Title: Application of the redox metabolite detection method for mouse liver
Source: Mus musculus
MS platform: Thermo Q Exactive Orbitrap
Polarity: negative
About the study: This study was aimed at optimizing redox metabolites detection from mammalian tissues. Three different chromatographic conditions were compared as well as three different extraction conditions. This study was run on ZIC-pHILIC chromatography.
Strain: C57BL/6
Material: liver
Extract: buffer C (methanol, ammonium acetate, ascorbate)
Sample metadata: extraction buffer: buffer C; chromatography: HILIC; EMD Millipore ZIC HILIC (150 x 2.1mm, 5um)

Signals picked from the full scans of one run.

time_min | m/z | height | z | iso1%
4.54 | 197.032 | 3.0e5 | - | -
4.59 | 111.020 | 2.5e5 | - | -
4.62 | 145.051 | 3.8e5 | 1 | 9
4.64 | 129.019 | 9.4e5 | - | -
4.64 | 181.051 | 6.3e5 | - | -
4.67 | 166.018 | 2.2e6 | 1 | 4
4.69 | 103.040 | 6.0e5 | - | -
4.72 | 414.097 | 2.3e5 | - | -
4.74 | 115.076 | 4.2e5 | - | -
4.77 | 89.024 | 3.6e5 | - | -
4.79 | 91.022 | 5.7e5 | - | -
4.89 | 103.040 | 1.2e6 | 1 | 6
4.92 | 111.020 | 5.1e6 | 1 | 4
4.92 | 164.072 | 2.6e6 | 1 | 10
4.92 | 135.971 | 1.0e6 | - | -
4.92 | 243.062 | 9.6e5 | 1 | 10
4.94 | 265.044 | 6.0e5 | 1 | 10
4.94 | 306.058 | 6.0e5 | - | -
4.94 | 279.039 | 3.5e5 | 1 | 10
4.94 | 487.132 | 2.8e5 | 1 | 22
4.94 | 305.037 | 2.5e5 | - | -
4.94 | 408.142 | 2.4e5 | 1 | 20
4.99 | 89.024 | 2.7e7 | - | -
5.04 | 250.039 | 6.4e5 | 1 | 10
5.07 | 121.030 | 3.9e5 | - | -
5.09 | 89.024 | 5.5e7 | - | -
5.12 | 89.021 | 3.7e5 | - | -
5.12 | 76.970 | 3.2e5 | - | -
5.14 | 221.012 | 6.2e5 | 1 | 5
5.14 | 128.035 | 3.5e5 | - | -
5.19 | 89.024 | 7.8e7 | - | -
5.19 | 221.012 | 6.1e5 | - | -
5.24 | 94.981 | 3.3e6 | - | -
5.24 | 90.028 | 2.8e6 | 1 | 2
5.24 | 91.040 | 4.1e5 | - | -
5.27 | 135.031 | 1.6e6 | - | -
5.27 | 89.022 | 8.3e5 | - | -
5.27 | 91.029 | 6.0e5 | - | -
5.27 | 91.022 | 5.6e5 | - | -
5.27 | 157.013 | 3.3e5 | - | -
5.32 | 221.012 | 1.1e6 | 1 | 6
5.32 | 129.019 | 5.6e5 | - | -
5.34 | 89.024 | 7.6e7 | - | -
5.34 | 187.042 | 7.9e6 | 1 | 6
5.34 | 186.046 | 2.0e6 | 1 | 9
5.37 | 87.009 | 2.4e5 | - | -
5.39 | 147.030 | 8.5e5 | - | -
5.39 | 245.048 | 2.4e5 | 1 | 16
5.44 | 115.076 | 4.3e5 | 1 | 11
5.47 | 89.024 | 7.2e7 | - | -
5.47 | 143.108 | 9.6e5 | - | -
5.52 | 89.025 | 3.8e7 | - | -
5.60 | 130.087 | 3.9e6 | 1 | 6
5.60 | 129.019 | 6.3e5 | - | -
5.60 | 193.072 | 4.4e5 | 1 | 8
5.65 | 89.025 | 1.5e7 | - | -
5.80 | 254.015 | 3.3e5 | - | -
5.90 | 196.073 | 9.7e5 | 1 | 7
5.90 | 408.091 | 6.3e5 | 1 | 17
5.90 | 217.083 | 5.2e5 | 1 | 9
5.90 | 142.999 | 3.9e5 | - | -
5.92 | 203.542 | 4.3e5 | 2 | 17
5.95 | 267.073 | 6.1e6 | 1 | 11
5.95 | 128.035 | 2.2e6 | 1 | 5
5.95 | 115.076 | 4.1e5 | - | -
5.95 | 320.063 | 3.9e5 | 1 | 11
5.95 | 289.056 | 3.1e5 | 1 | 13
5.97 | 135.031 | 1.7e6 | 1 | 5
5.97 | 302.052 | 3.7e5 | 1 | 10
5.97 | 103.040 | 2.5e5 | - | -
5.97 | 357.089 | 2.1e5 | - | -
5.99 | 130.087 | 2.0e6 | - | -
6.02 | 99.009 | 2.2e5 | - | -
6.04 | 89.024 | 2.8e6 | - | -
6.07 | 116.072 | 7.4e5 | - | -
6.07 | 121.030 | 4.1e5 | - | -
6.07 | 111.009 | 3.4e5 | - | -
6.09 | 347.026 | 5.7e5 | 1 | 12
6.09 | 178.072 | 3.6e5 | 1 | 8
6.09 | 112.988 | 2.1e5 | - | -
6.12 | 173.009 | 1.3e6 | 1 | 7
6.14 | 124.991 | 1.0e6 | - | -
6.14 | 142.999 | 7.4e5 | 1 | 6
6.14 | 111.009 | 3.5e5 | 1 | 7
6.14 | 99.009 | 2.6e5 | - | -
6.17 | 148.044 | 3.7e5 | - | -
6.19 | 379.100 | 2.3e5 | 1 | 14
6.19 | 187.072 | 3.3e6 | 1 | 7
6.19 | 100.986 | 2.2e5 | - | -
6.22 | 203.083 | 9.3e5 | - | -
6.22 | 121.029 | 3.8e5 | - | -
6.22 | 101.024 | 2.3e5 | - | -
6.24 | 91.022 | 5.9e5 | - | -
6.24 | 99.009 | 2.3e5 | - | -
6.27 | 124.991 | 1.7e6 | 1 | 2
6.27 | 115.076 | 3.8e5 | - | -
6.27 | 172.025 | 2.0e5 | - | -
6.29 | 146.046 | 3.2e5 | 1 | 8
6.32 | 226.996 | 2.3e5 | - | -
6.34 | 135.971 | 8.5e5 | 1 | 3
6.37 | 189.041 | 3.6e5 | - | -
6.37 | 76.970 | 2.7e5 | - | -
6.37 | 142.999 | 2.5e5 | - | -
6.39 | 89.024 | 1.9e6 | - | -
6.44 | 91.022 | 5.8e5 | 1 | 3
6.44 | 99.009 | 2.2e5 | - | -
6.47 | 94.981 | 2.9e6 | - | -
6.47 | 115.076 | 3.9e5 | - | -
6.52 | 155.046 | 4.9e5 | 1 | 6
6.54 | 89.024 | 1.8e6 | - | -
6.67 | 129.019 | 3.7e6 | 1 | 6
6.67 | 163.061 | 4.6e5 | - | -
6.69 | 191.020 | 4.4e6 | 1 | 6
6.69 | 182.964 | 4.7e5 | - | -
6.80 | 89.024 | 1.6e6 | - | -
6.80 | 91.022 | 5.9e5 | - | -
6.82 | 151.026 | 5.1e6 | 1 | 5
6.82 | 116.072 | 2.4e5 | - | -
6.97 | 91.022 | 5.5e5 | 1 | 3
7.00 | 121.030 | 3.4e5 | - | -
7.07 | 366.080 | 3.1e5 | 1 | 17
7.07 | 116.072 | 1.5e6 | 1 | 6
7.12 | 129.019 | 1.2e6 | - | -
7.12 | 115.076 | 3.7e5 | - | -
7.15 | 135.971 | 8.2e5 | - | -
7.15 | 76.970 | 2.8e5 | - | -
7.20 | 121.030 | 3.7e5 | - | -
7.22 | 784.155 | 6.8e5 | 1 | 35
7.25 | 391.572 | 6.2e5 | 2 | 34
7.27 | 114.056 | 4.0e5 | - | -
7.30 | 105.019 | 8.0e5 | - | -
7.30 | 91.022 | 5.9e5 | - | -
7.32 | 121.030 | 3.8e5 | - | -
7.35 | 206.031 | 5.9e5 | 1 | 7
7.37 | 89.024 | 1.6e6 | - | -
7.42 | 114.056 | 6.7e5 | 1 | 6
7.42 | 130.015 | 5.3e5 | - | -
7.47 | 129.019 | 1.1e6 | - | -
7.49 | 283.068 | 1.2e6 | 1 | 11
7.50 | 180.067 | 1.0e6 | 1 | 10
7.50 | 151.061 | 3.6e5 | 1 | 6
7.52 | 135.030 | 4.7e5 | - | -
7.55 | 130.015 | 7.5e5 | 1 | 4
7.57 | 190.036 | 7.5e5 | - | -
7.60 | 121.029 | 3.6e5 | - | -
7.60 | 216.099 | 2.0e5 | - | -
7.63 | 130.015 | 7.6e5 | - | -
7.63 | 270.946 | 4.7e5 | 1 | 6
7.65 | 103.004 | 9.0e5 | - | -
7.70 | 115.076 | 4.1e5 | - | -
7.75 | 173.009 | 1.1e6 | 1 | 8
7.75 | 91.022 | 6.0e5 | 1 | 3
7.78 | 99.009 | 2.1e5 | - | -
7.80 | 335.050 | 5.6e5 | - | -
7.85 | 167.021 | 6.8e6 | 1 | 6
7.85 | 331.053 | 1.2e6 | 1 | 10
7.88 | 163.025 | 7.3e6 | 1 | 6
7.88 | 132.868 | 2.8e5 | - | -
7.88 | 76.970 | 2.6e5 | - | -
7.90 | 355.052 | 4.2e5 | - | -
7.90 | 103.004 | 2.1e6 | 1 | 4
7.93 | 335.043 | 9.1e5 | 1 | 12
7.93 | 337.059 | 5.4e5 | 1 | 9
7.93 | 307.048 | 4.3e5 | 1 | 11
7.93 | 333.069 | 3.9e5 | 1 | 10
7.93 | 334.047 | 3.0e5 | - | -
7.95 | 254.698 | 6.5e5 | 1 | 3
7.95 | 404.058 | 2.2e5 | 2 | 38
7.95 | 101.024 | 2.9e5 | - | -
7.98 | 403.556 | 8.7e5 | 1 | 10
7.98 | 808.123 | 4.4e5 | 1 | 31
8.00 | 309.064 | 5.4e5 | 1 | 10
8.00 | 339.074 | 2.6e5 | 1 | 16
8.03 | 165.040 | 1.1e7 | 1 | 6
8.03 | 383.115 | 1.0e6 | 1 | 14
8.03 | 279.053 | 3.5e5 | - | -
8.03 | 96.970 | 3.4e5 | - | -
8.03 | 327.057 | 2.1e5 | - | -
8.05 | 135.030 | 7.4e6 | 1 | 5
8.05 | 208.986 | 2.7e5 | - | -
8.05 | 197.808 | 2.7e5 | - | -
8.05 | 195.811 | 2.2e5 | - | -
8.08 | 226.996 | 2.7e6 | - | -
8.08 | 228.993 | 8.9e5 | 1 | 7
8.10 | 129.019 | 9.7e5 | - | -
8.10 | 99.009 | 3.2e5 | - | -
8.13 | 145.014 | 6.1e6 | 1 | 6
8.13 | 245.043 | 1.2e6 | 1 | 8
8.15 | 91.022 | 6.2e5 | - | -
8.20 | 115.004 | 2.3e5 | - | -
8.23 | 134.047 | 2.9e5 | 1 | 7
8.25 | 572.081 | 1.9e6 | 1 | 19
8.25 | 285.536 | 5.2e5 | 2 | 19
8.25 | 437.026 | 2.6e5 | 1 | 15
8.35 | 348.088 | 1.1e6 | 1 | 15
8.35 | 181.072 | 4.5e5 | 1 | 6
8.35 | 173.540 | 3.0e5 | - | -
8.38 | 135.971 | 7.6e5 | 1 | 3
8.40 | 142.999 | 5.0e5 | - | -
8.40 | 254.015 | 4.6e5 | 1 | 8
8.40 | 320.092 | 4.0e5 | 1 | 11
8.40 | 111.009 | 3.7e5 | - | -
8.43 | 174.041 | 3.3e5 | 1 | 6
8.43 | 347.026 | 2.5e5 | - | -
8.48 | 89.024 | 1.9e6 | - | -
8.48 | 129.019 | 1.7e6 | - | -
8.48 | 113.024 | 8.3e5 | - | -
8.48 | 71.014 | 5.3e5 | - | -
8.48 | 111.009 | 3.9e5 | 1 | 9
8.50 | 139.985 | 5.5e5 | - | -
8.50 | 85.030 | 3.7e5 | - | -
8.55 | 101.024 | 8.7e5 | - | -
8.58 | 215.033 | 1.0e6 | - | -
8.58 | 99.009 | 3.1e5 | - | -
8.60 | 89.024 | 2.7e6 | - | -
8.60 | 75.009 | 2.6e5 | - | -
8.63 | 195.041 | 5.9e5 | - | -
8.63 | 85.029 | 5.1e5 | - | -
8.63 | 308.099 | 2.9e5 | 1 | 15
8.65 | 71.014 | 1.0e6 | - | -
8.65 | 177.040 | 8.1e5 | 1 | 6
8.65 | 195.060 | 6.3e5 | - | -
8.65 | 115.076 | 4.7e5 | - | -
8.65 | 413.092 | 3.8e5 | 1 | 11
8.65 | 195.063 | 3.0e5 | - | -
8.65 | 217.033 | 2.7e5 | - | -
8.65 | 391.110 | 2.6e5 | 1 | 17
8.68 | 399.095 | 2.8e6 | 1 | 13
8.68 | 101.024 | 1.6e6 | - | -
8.70 | 382.104 | 1.7e6 | - | -
8.70 | 398.099 | 6.9e5 | - | -
8.70 | 195.051 | 1.0e8 | 1 | 7
8.70 | 71.014 | 1.5e6 | - | -
8.70 | 118.051 | 5.5e5 | - | -
8.70 | 369.085 | 5.1e5 | 1 | 13
8.73 | 383.101 | 7.4e6 | 1 | 12
8.73 | 165.041 | 4.8e6 | 1 | 7
8.73 | 367.106 | 2.1e6 | 1 | 13
8.73 | 179.056 | 2.0e6 | 1 | 7
8.73 | 87.009 | 6.9e5 | - | -
8.73 | 387.078 | 6.5e5 | - | -
8.73 | 353.090 | 6.2e5 | - | -
8.73 | 366.109 | 5.3e5 | - | -
8.73 | 439.149 | 4.0e5 | 1 | 21
8.73 | 395.064 | 3.1e5 | - | -
8.73 | 359.120 | 3.1e5 | - | -
8.73 | 95.014 | 3.1e5 | - | -
8.73 | 75.009 | 2.8e5 | - | -
8.73 | 310.102 | 2.7e5 | - | -
8.73 | 298.115 | 2.2e5 | - | -
8.73 | 176.044 | 2.1e5 | - | -
8.75 | 547.168 | 2.6e5 | 1 | 20
8.77 | 686.103 | 2.0e5 | - | -
8.78 | 154.062 | 4.1e6 | 1 | 8
8.78 | 288.120 | 2.5e6 | 1 | 11
8.78 | 161.046 | 7.7e5 | 1 | 9
8.78 | 135.971 | 6.4e5 | - | -
8.78 | 217.029 | 3.3e5 | - | -
8.78 | 83.014 | 2.1e5 | - | -
8.80 | 89.024 | 3.6e6 | - | -
8.80 | 94.981 | 3.2e6 | - | -
8.80 | 113.024 | 3.0e6 | - | -
8.80 | 664.119 | 1.2e6 | 1 | 25
8.80 | 119.035 | 7.5e5 | 1 | 5
8.80 | 331.555 | 5.0e5 | 2 | 32
8.80 | 76.970 | 2.9e5 | - | -
8.80 | 365.052 | 2.3e5 | - | -
8.83 | 371.084 | 4.9e6 | 1 | 14
8.83 | 379.069 | 2.2e6 | 1 | 13
8.83 | 363.074 | 2.1e6 | 1 | 14
8.83 | 362.078 | 5.8e5 | - | -
8.83 | 378.073 | 5.4e5 | - | -
8.83 | 149.046 | 2.3e5 | - | -
8.85 | 71.014 | 1.6e6 | - | -
8.85 | 143.035 | 6.9e5 | - | -
8.88 | 192.023 | 2.6e5 | - | -
8.90 | 115.004 | 1.1e7 | - | -
8.90 | 382.551 | 1.1e6 | - | -
8.90 | 373.039 | 8.6e5 | 1 | 31
8.90 | 125.018 | 4.3e5 | - | -
8.90 | 365.037 | 2.8e5 | 1 | 20
8.93 | 367.052 | 2.5e6 | 1 | 14
8.93 | 87.009 | 2.2e6 | - | -
8.93 | 175.016 | 2.2e6 | - | -
8.93 | 71.014 | 1.7e6 | - | -
8.93 | 85.029 | 9.1e5 | - | -
8.93 | 189.004 | 3.7e5 | - | -
8.93 | 265.148 | 2.8e5 | - | -
8.93 | 501.217 | 2.7e5 | - | -
8.95 | 174.017 | 5.0e6 | - | -
8.95 | 129.019 | 2.4e6 | - | -
8.95 | 766.113 | 7.2e5 | - | -
8.95 | 385.063 | 4.7e5 | - | -
8.95 | 175.008 | 4.2e5 | - | -
8.95 | 83.014 | 3.3e5 | - | -
8.95 | 383.053 | 3.2e5 | 2 | 39
8.95 | 125.024 | 2.3e5 | - | -
8.97 | 113.024 | 3.4e6 | 1 | 7
8.97 | 175.017 | 3.3e6 | - | -
8.97 | 254.698 | 7.9e5 | 3 | 30
8.97 | 318.096 | 7.9e5 | - | -
8.97 | 175.037 | 6.3e5 | - | -
8.97 | 361.048 | 3.2e5 | - | -
8.97 | 256.096 | 2.7e5 | 1 | 3
8.97 | 79.957 | 2.6e5 | - | -
8.97 | 201.021 | 2.6e5 | - | -
8.97 | 544.070 | 2.3e5 | - | -
8.97 | 86.001 | 2.2e5 | - | -
9.00 | 88.040 | 1.6e6 | - | -
9.00 | 175.035 | 1.6e6 | - | -
9.00 | 171.007 | 1.1e6 | - | -
9.00 | 432.128 | 5.0e5 | - | -
9.00 | 197.007 | 3.5e5 | - | -
9.00 | 557.144 | 2.1e5 | - | -
9.02 | 351.057 | 1.2e7 | 1 | 15
9.02 | 322.022 | 7.3e5 | - | -
9.02 | 124.012 | 4.8e5 | - | -
9.02 | 381.111 | 4.0e5 | - | -
9.02 | 175.002 | 4.0e5 | - | -
9.02 | 393.049 | 2.4e5 | - | -
9.02 | 101.061 | 2.2e5 | - | -
9.02 | 130.023 | 2.2e5 | - | -
9.02 | 304.071 | 2.1e5 | - | -
9.05 | 176.028 | 4.1e7 | - | -
9.05 | 346.056 | 2.5e7 | 1 | 11
9.05 | 115.004 | 1.8e7 | - | -
9.05 | 360.046 | 1.5e6 | - | -
9.05 | 124.010 | 8.1e5 | - | -
9.05 | 472.074 | 6.0e5 | - | -
9.05 | 131.035 | 5.3e5 | - | -
9.05 | 693.123 | 2.9e5 | - | -
9.07 | 522.088 | 5.5e6 | 1 | 19
9.07 | 87.009 | 2.9e6 | 1 | 6
9.07 | 71.014 | 1.5e6 | - | -
9.07 | 111.009 | 7.9e5 | - | -
9.07 | 134.047 | 5.0e5 | - | -
9.07 | 99.009 | 4.8e5 | - | -
9.07 | 110.025 | 2.7e5 | - | -
9.07 | 251.018 | 2.5e5 | - | -
9.10 | 175.025 | 5.9e8 | - | -
9.10 | 359.043 | 1.1e7 | - | -
9.10 | 177.029 | 6.9e6 | 1 | 9
9.10 | 471.071 | 4.4e6 | - | -
9.10 | 358.047 | 3.0e6 | - | -
9.10 | 353.062 | 4.3e5 | 1 | 18
9.10 | 73.029 | 3.0e5 | - | -
9.10 | 253.002 | 2.9e5 | - | -
9.10 | 721.104 | 2.8e5 | - | -
9.10 | 493.053 | 2.0e5 | - | -
9.12 | 300.040 | 1.3e7 | 1 | 9
9.12 | 249.022 | 2.5e6 | - | -
9.12 | 116.007 | 8.2e5 | - | -
9.12 | 79.957 | 7.1e5 | - | -
9.12 | 126.012 | 5.5e5 | - | -
9.12 | 524.093 | 2.9e5 | - | -
9.15 | 175.031 | 3.4e6 | - | -
9.17 | 124.007 | 8.5e7 | 1 | 2
9.17 | 271.004 | 8.3e5 | 1 | 6
9.17 | 499.052 | 8.0e5 | - | -
9.17 | 125.004 | 4.1e5 | - | -
9.17 | 624.069 | 3.1e5 | 1 | 8
9.20 | 175.018 | 2.7e6 | - | -
9.20 | 125.007 | 7.3e5 | - | -
9.22 | 91.022 | 6.5e5 | - | -
9.22 | 128.035 | 5.9e5 | - | -
9.22 | 146.065 | 5.2e5 | - | -
9.22 | 124.013 | 2.3e5 | - | -
9.24 | 838.141 | 5.5e5 | 1 | 36
9.24 | 124.012 | 4.4e5 | - | -
9.24 | 124.003 | 2.9e5 | - | -
9.24 | 112.986 | 2.7e5 | - | -
9.24 | 201.021 | 2.2e5 | - | -
9.27 | 145.062 | 9.9e6 | - | -
9.27 | 94.981 | 2.6e6 | - | -
9.27 | 540.054 | 2.3e6 | 1 | 18
9.27 | 127.051 | 8.8e5 | - | -
9.27 | 379.069 | 7.0e5 | - | -
9.27 | 787.121 | 6.2e5 | 1 | 27
9.27 | 79.957 | 2.7e5 | - | -
9.29 | 662.104 | 3.2e6 | - | -
9.29 | 143.108 | 9.6e5 | - | -
9.29 | 121.030 | 4.4e5 | - | -
9.32 | 128.035 | 6.6e5 | - | -
9.34 | 249.055 | 2.7e5 | 1 | 11
9.34 | 188.057 | 4.7e6 | 1 | 7
9.34 | 94.981 | 2.7e6 | - | -
9.34 | 89.024 | 1.2e6 | - | -
9.34 | 663.107 | 8.3e5 | 1 | 21
9.34 | 135.971 | 7.4e5 | - | -
9.34 | 131.046 | 2.6e5 | - | -
9.34 | 364.089 | 2.1e5 | - | -
9.37 | 196.054 | 2.1e5 | - | -
9.39 | 453.074 | 2.2e5 | - | -
9.44 | 431.092 | 1.6e6 | 1 | 15
9.46 | 324.094 | 4.9e5 | 1 | 16
9.49 | 306.062 | 3.8e5 | - | -
9.49 | 110.985 | 3.4e5 | - | -
9.49 | 129.541 | 2.6e5 | - | -
9.52 | 152.535 | 3.0e6 | 2 | 10
9.52 | 286.060 | 9.5e5 | - | -
